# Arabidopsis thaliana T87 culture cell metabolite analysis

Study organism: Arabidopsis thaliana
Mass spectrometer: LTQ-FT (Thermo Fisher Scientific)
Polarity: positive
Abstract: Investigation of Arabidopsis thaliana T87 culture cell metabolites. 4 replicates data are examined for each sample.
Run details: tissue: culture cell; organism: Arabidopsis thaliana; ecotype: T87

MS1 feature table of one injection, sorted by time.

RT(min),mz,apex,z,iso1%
45.54,404.331,7.2e3,-,-
45.54,391.285,6.0e3,-,-
45.55,381.262,3.0e4,-,-
45.55,709.479,9.5e3,-,-
45.57,272.191,5.5e3,-,-
45.57,404.342,3.7e3,-,-
45.58,708.466,5.2e3,-,-
45.63,295.267,4.6e3,-,-
45.65,704.503,3.7e3,-,-
45.70,682.324,6.8e3,-,-
45.71,333.283,1.1e4,-,-
45.71,266.234,1.1e4,-,-
45.71,353.209,6.8e3,-,-
45.71,229.141,3.9e3,-,-
45.71,224.186,3.4e3,-,-
45.73,361.314,1.1e4,-,-
45.74,337.235,5.0e4,1,18
45.74,332.280,4.6e4,1,13
45.74,705.528,8.7e3,-,-
45.76,337.231,1.1e4,-,-
45.76,332.275,9.4e3,-,-
45.78,686.484,9.6e3,-,-
45.78,360.306,8.1e3,-,-
45.78,708.491,4.3e3,-,-
45.81,420.333,5.4e3,-,-
45.81,575.505,5.1e3,-,-
45.82,249.206,2.5e4,-,-
45.82,381.255,7.8e3,-,-
45.82,728.524,6.7e3,-,-
45.82,353.209,4.7e3,-,-
45.82,397.235,4.6e3,-,-
45.84,404.331,9.0e3,-,-
45.84,404.342,4.6e3,-,-
45.86,381.262,3.5e4,1,26
45.86,703.510,7.0e3,-,-
45.86,620.438,5.9e3,-,-
45.86,252.216,3.1e3,-,-
45.87,404.338,5.5e4,1,23
45.87,707.464,1.1e4,-,-
45.87,376.300,8.0e3,-,-
45.87,733.479,3.7e3,-,-
45.87,267.236,3.4e3,-,-
45.89,376.306,4.2e4,1,22
45.89,764.532,8.3e3,-,-
45.90,202.168,4.1e3,-,-
45.90,229.141,4.0e3,-,-
45.92,704.524,1.4e4,-,-
45.92,702.508,1.4e4,-,-
45.92,730.541,6.9e3,-,-
45.94,769.486,8.6e3,-,-
45.98,280.264,5.0e3,-,-
46.00,655.391,3.1e4,-,-
46.00,249.206,2.9e4,-,-
46.00,271.188,2.8e4,-,-
46.00,266.232,2.4e4,-,-
46.00,677.354,6.3e3,-,-
46.00,266.230,6.1e3,-,-
46.01,677.373,4.9e4,1,38
46.03,672.418,5.2e4,1,31
46.03,350.536,1.5e4,-,-
46.03,672.399,6.9e3,-,-
46.04,1191.690,4.1e4,1,70
46.04,1186.734,3.2e4,1,76
46.04,1169.709,1.4e4,-,-
46.04,257.660,9.7e3,-,-
46.06,537.292,4.2e4,-,-
46.06,268.652,2.1e4,-,-
46.06,532.364,1.2e4,-,-
46.06,262.903,9.4e3,-,-
46.06,497.326,7.7e3,-,-
46.06,532.406,6.1e3,-,-
46.06,532.312,6.0e3,-,-
46.08,1306.272,3.7e4,-,-
46.08,1306.776,2.6e4,-,-
46.08,534.295,2.4e4,-,-
46.08,656.394,1.0e4,-,-
46.08,348.884,7.8e3,-,-
46.09,525.802,3.6e4,2,63
46.09,514.819,2.8e4,-,-
46.09,525.798,2.7e4,2,83
46.09,266.171,2.3e4,2,41
46.09,248.655,2.1e4,-,-
46.09,257.661,2.0e4,-,-
46.09,348.888,1.3e4,-,-
46.09,514.812,1.1e4,-,-
46.09,268.649,1.1e4,-,-
46.09,348.890,9.7e3,-,-
46.11,497.301,5.1e4,1,36
46.11,266.175,4.8e4,2,33
46.11,523.332,4.6e4,2,49
46.11,791.453,3.3e4,2,90
46.11,266.176,2.8e4,-,-
46.11,353.264,2.6e4,-,-
46.11,537.312,2.6e4,-,-
46.11,268.652,2.5e4,-,-
46.11,553.278,2.4e4,-,-
46.11,266.173,2.3e4,2,41
46.11,350.538,2.2e4,3,53
46.11,539.311,1.6e4,-,-
46.11,538.295,1.4e4,-,-
46.11,1047.697,1.3e4,-,-
46.11,268.654,1.2e4,-,-
46.11,523.320,1.2e4,-,-
46.11,523.340,1.2e4,2,67
46.11,262.905,1.2e4,-,-
46.11,1082.550,1.2e4,-,-
46.11,248.653,1.1e4,-,-
46.12,515.311,4.1e4,1,21
46.12,560.380,2.9e4,-,-
46.12,523.324,2.6e4,-,-
46.12,248.656,2.4e4,-,-
46.12,525.817,2.3e4,2,58
46.12,526.299,2.0e4,-,-
46.12,257.662,1.6e4,-,-
46.12,1068.594,1.6e4,-,-
46.12,248.657,1.5e4,-,-
46.12,350.544,1.4e4,3,62
46.12,1113.592,1.2e4,1,98
46.12,348.886,9.8e3,3,72
46.14,1212.750,3.3e4,1,87
46.14,1213.751,2.2e4,1,52
46.14,350.540,1.7e4,3,48
46.14,350.871,1.2e4,-,-
46.14,257.658,1.1e4,-,-
46.15,534.798,1.9e4,-,-
46.15,1195.723,1.8e4,-,-
46.15,682.410,1.8e4,-,-
46.15,792.458,1.5e4,-,-
46.15,499.318,1.3e4,-,-
46.15,354.267,8.7e3,-,-
46.15,532.327,8.4e3,-,-
46.15,257.663,8.2e3,-,-
46.17,1031.600,8.9e3,-,-
46.18,1067.592,2.2e4,-,-
46.18,526.806,7.3e3,-,-
46.20,1217.706,4.0e4,1,63
46.20,698.433,3.7e4,-,-
46.20,681.407,3.4e4,-,-
46.24,294.264,2.2e4,-,-
46.26,266.232,1.7e4,-,-
46.29,703.368,4.4e3,-,-
46.29,681.387,3.4e3,-,-
46.31,229.141,6.1e3,-,-
46.32,280.263,6.8e3,-,-
46.32,376.306,6.4e3,-,-
46.34,381.261,1.0e4,-,-
46.36,703.389,3.2e4,1,39
46.37,349.217,2.7e3,-,-
46.39,404.338,1.3e4,-,-
46.39,708.490,5.4e3,-,-
46.39,295.267,4.2e3,-,-
46.39,207.159,4.0e3,-,-
46.42,702.508,1.2e4,-,-
46.42,280.263,7.2e3,-,-
46.42,252.217,4.7e3,-,-
46.44,223.476,2.7e3,-,-
46.49,249.206,2.7e4,-,-
46.49,709.479,1.0e4,-,-
46.50,520.341,7.9e3,-,-
46.50,620.438,5.6e3,-,-
46.50,207.159,3.9e3,-,-
46.52,713.513,7.3e3,-,-
46.52,272.191,6.2e3,-,-
46.53,529.254,4.4e3,-,-
46.53,704.502,2.8e3,-,-
46.55,707.463,1.2e4,-,-
46.55,497.312,3.3e3,-,-
46.57,507.272,8.0e3,-,-
46.57,685.461,2.8e3,-,-
46.58,705.527,8.7e3,-,-
46.58,295.267,3.7e3,-,-
46.60,686.485,8.1e3,-,-
46.60,272.191,5.0e3,-,-
46.62,770.490,7.0e3,-,-
46.63,733.481,5.9e3,-,-
46.66,294.264,1.6e4,-,-
46.66,252.216,4.1e3,-,-
46.68,711.497,8.4e3,-,-
46.68,425.267,7.4e3,-,-
46.68,664.465,5.5e3,-,-
46.71,280.264,5.7e3,-,-
46.74,523.325,9.7e3,-,-
46.74,526.811,5.5e3,-,-
46.76,1109.577,1.2e4,-,-
46.76,1049.671,1.2e4,-,-
46.76,538.316,5.9e3,-,-
46.77,1283.804,1.6e4,-,-
46.77,1011.624,1.5e4,-,-
46.77,1049.112,1.4e4,-,-
46.77,257.660,1.4e4,2,47
46.77,526.302,1.2e4,2,51
46.77,534.797,1.2e4,-,-
46.77,539.310,1.1e4,-,-
46.77,514.819,9.7e3,-,-
46.79,515.311,3.6e4,-,-
46.79,1046.619,2.9e4,1,50
46.79,523.332,2.7e4,2,51
46.79,1067.593,1.9e4,1,57
46.79,353.264,1.8e4,-,-
46.79,791.453,1.7e4,2,120
